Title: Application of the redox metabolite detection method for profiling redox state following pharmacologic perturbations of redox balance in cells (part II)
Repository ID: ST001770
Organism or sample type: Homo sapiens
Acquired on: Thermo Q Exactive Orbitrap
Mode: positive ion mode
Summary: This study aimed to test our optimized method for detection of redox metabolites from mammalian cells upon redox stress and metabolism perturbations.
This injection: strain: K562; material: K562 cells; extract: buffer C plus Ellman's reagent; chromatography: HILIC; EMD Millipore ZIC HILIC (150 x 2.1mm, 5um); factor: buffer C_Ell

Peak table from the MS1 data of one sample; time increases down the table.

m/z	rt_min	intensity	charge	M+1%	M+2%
624.329	19.02	2.1e5	-	-	-
602.347	19.02	2.0e5	-	-	-
635.319	19.02	1.7e5	-	-	-
876.273	19.02	1.6e5	-	-	-
792.292	19.02	1.5e5	-	-	-
613.338	19.02	1.4e5	-	-	-
296.050	19.02	1.2e5	-	-	-
316.187	19.06	5.8e5	-	-	-
824.764	19.06	4.3e5	-	-	-
252.025	19.06	1.4e5	-	-	-
261.120	19.06	1.1e5	-	-	-
128.985	19.06	1.1e5	-	-	-
425.286	19.06	9.8e4	-	-	-
128.914	19.09	4.5e5	-	-	-
773.754	19.09	2.2e5	-	-	-
119.085	19.09	1.7e5	-	-	-
414.374	19.09	1.2e5	-	-	-
890.706	19.09	1.1e5	-	-	-
378.878	19.09	9.0e4	-	-	-
484.843	19.09	7.7e4	-	-	-
317.191	19.13	1.3e5	-	-	-
235.080	19.13	9.7e4	-	-	-
162.929	19.13	8.8e4	-	-	-
266.896	19.13	7.3e4	-	-	-
128.959	19.16	9.8e5	-	-	-
128.961	19.16	5.1e5	-	-	-
365.126	19.16	2.0e5	-	-	-
286.927	19.16	1.4e5	-	-	-
484.895	19.16	1.3e5	-	-	-
256.058	19.16	1.2e5	-	-	-
877.745	19.16	7.9e4	-	-	-
312.907	19.16	7.1e4	-	-	-
132.065	19.16	5.8e4	-	-	-
707.262	19.20	2.0e5	-	-	-
202.921	19.20	1.8e5	-	-	-
164.930	19.20	1.3e5	-	-	-
128.964	19.20	7.3e4	-	-	-
343.144	19.24	9.1e5	2	29	-
685.280	19.24	6.0e5	1	29	8
729.244	19.24	4.3e5	1	31	-
